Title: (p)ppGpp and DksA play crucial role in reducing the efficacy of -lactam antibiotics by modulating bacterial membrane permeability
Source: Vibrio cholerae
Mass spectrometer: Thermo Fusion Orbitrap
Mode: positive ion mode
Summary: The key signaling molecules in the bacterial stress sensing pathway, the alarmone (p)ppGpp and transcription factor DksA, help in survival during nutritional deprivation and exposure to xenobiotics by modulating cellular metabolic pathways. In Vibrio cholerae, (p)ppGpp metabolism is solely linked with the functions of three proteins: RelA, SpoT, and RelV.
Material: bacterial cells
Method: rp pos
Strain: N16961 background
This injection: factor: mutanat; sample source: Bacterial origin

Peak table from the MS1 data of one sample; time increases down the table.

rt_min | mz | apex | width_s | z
0.13 | 153.054 | 3.3e3 | 11 | -
0.22 | 181.086 | 3.6e3 | 14 | -
0.25 | 405.125 | 4.0e3 | 18 | -
0.25 | 199.096 | 3.3e3 | 14 | -
0.28 | 139.039 | 4.2e3 | 19 | -
0.28 | 316.133 | 3.4e3 | 25 | -
0.31 | 241.180 | 4.6e3 | 27 | -
0.31 | 172.992 | 4.5e3 | 19 | -
0.31 | 205.122 | 4.2e3 | 21 | -
0.31 | 300.262 | 3.4e3 | 14 | -
0.34 | 300.061 | 4.5e3 | 25 | -
0.34 | 207.211 | 4.2e3 | 27 | -
0.34 | 150.113 | 3.1e3 | 12 | -
0.37 | 197.117 | 5.3e3 | 11 | -
0.37 | 278.233 | 4.3e3 | 14 | -
0.40 | 129.054 | 5.2e3 | 7 | -
0.40 | 159.113 | 4.4e3 | 21 | -
0.40 | 207.159 | 3.3e3 | 21 | -
0.40 | 161.981 | 3.2e3 | 11 | -
0.40 | 177.127 | 2.9e3 | 9 | -
0.43 | 237.185 | 4.8e3 | 16 | -
0.43 | 97.008 | 4.3e3 | 19 | -
0.43 | 189.164 | 4.3e3 | 19 | -
0.43 | 234.952 | 4.0e3 | 9 | -
0.43 | 206.067 | 3.2e3 | 12 | -
0.43 | 105.935 | 3.2e3 | 9 | -
0.46 | 163.039 | 4.5e3 | 14 | -
0.46 | 242.220 | 3.3e3 | 11 | -
0.46 | 293.288 | 3.2e3 | 12 | -
0.46 | 265.216 | 3.0e3 | 7 | -
0.49 | 183.102 | 9.4e3 | 12 | -
0.49 | 374.103 | 7.2e3 | 12 | -
0.49 | 129.055 | 4.3e3 | 7 | -
0.49 | 203.143 | 3.7e3 | 25 | -
0.55 | 161.012 | 2.7e4 | 5 | -
0.60 | 157.083 | 1.7e4 | 14 | -
0.63 | 185.115 | 3.3e4 | 11 | -
0.63 | 441.298 | 3.1e4 | 9 | -
0.63 | 225.183 | 2.7e4 | 7 | -
0.75 | 606.087 | 1.2e4 | 11 | -
0.78 | 405.010 | 3.0e4 | 18 | -
0.78 | 322.125 | 2.8e4 | 7 | -
0.78 | 589.044 | 2.4e4 | 7 | -
0.78 | 404.026 | 2.2e4 | 7 | -
0.78 | 114.055 | 9.4e3 | 55 | -
0.78 | 113.023 | 7.9e3 | 20 | -
0.78 | 137.060 | 4.8e3 | 19 | -
0.81 | 204.087 | 3.2e4 | 11 | -
0.81 | 207.098 | 2.6e4 | 7 | -
0.81 | 222.097 | 1.4e4 | 7 | -
0.81 | 290.171 | 1.3e4 | 7 | -
0.81 | 187.000 | 1.3e4 | 21 | -
0.81 | 485.064 | 9.5e3 | 9 | -
0.84 | 427.076 | 3.3e4 | 7 | -
0.84 | 261.037 | 3.2e4 | 7 | -
0.84 | 336.140 | 3.1e4 | 7 | -
0.84 | 276.119 | 2.8e4 | 5 | -
0.84 | 145.050 | 2.8e4 | 7 | -
0.84 | 70.065 | 2.6e4 | 7 | -
0.84 | 429.040 | 2.3e4 | 9 | -
0.84 | 343.123 | 2.0e4 | 5 | -
0.84 | 220.082 | 1.8e4 | 5 | -
0.84 | 85.029 | 1.7e4 | 11 | -
0.84 | 97.029 | 1.7e4 | 9 | -
0.84 | 263.087 | 1.5e4 | 5 | -
0.84 | 345.566 | 1.4e4 | 5 | -
0.84 | 233.150 | 1.1e4 | 9 | -
0.84 | 444.032 | 1.1e4 | 12 | -
0.84 | 590.090 | 1.1e4 | 9 | -
0.84 | 163.060 | 1.1e4 | 7 | -
0.84 | 132.115 | 9.4e3 | 7 | -
0.84 | 206.102 | 6.4e3 | 21 | -
0.84 | 143.082 | 4.7e3 | 34 | -
0.87 | 245.113 | 2.5e4 | 5 | -
0.87 | 119.016 | 1.5e4 | 9 | -
0.87 | 159.063 | 8.7e3 | 11 | -
0.87 | 328.112 | 7.9e3 | 11 | -
0.87 | 183.101 | 7.6e3 | 12 | -
0.87 | 282.279 | 4.6e3 | 16 | -
0.87 | 174.128 | 4.6e3 | 39 | -
0.90 | 217.032 | 1.9e4 | 9 | -
0.90 | 604.043 | 1.8e4 | 12 | -
0.90 | 130.965 | 1.1e4 | 11 | -
0.90 | 598.026 | 5.4e3 | 12 | -
0.93 | 178.993 | 9.9e3 | 9 | -
0.93 | 141.091 | 9.8e3 | 25 | -
0.93 | 640.045 | 6.0e3 | 23 | -
0.96 | 404.127 | 4.9e3 | 34 | -
0.99 | 125.039 | 1.7e4 | 34 | -
0.99 | 218.981 | 1.1e4 | 7 | -
0.99 | 307.191 | 5.0e3 | 9 | -
0.99 | 142.939 | 5.0e3 | 9 | -
0.99 | 477.147 | 4.3e3 | 16 | -
0.99 | 229.180 | 4.2e3 | 16 | -
1.02 | 256.160 | 5.7e3 | 16 | -
1.02 | 364.135 | 5.6e3 | 19 | -
1.02 | 93.013 | 4.1e3 | 7 | -
1.02 | 253.253 | 3.6e3 | 12 | -
1.02 | 226.159 | 3.4e3 | 7 | -
1.05 | 159.031 | 1.5e4 | 7 | -
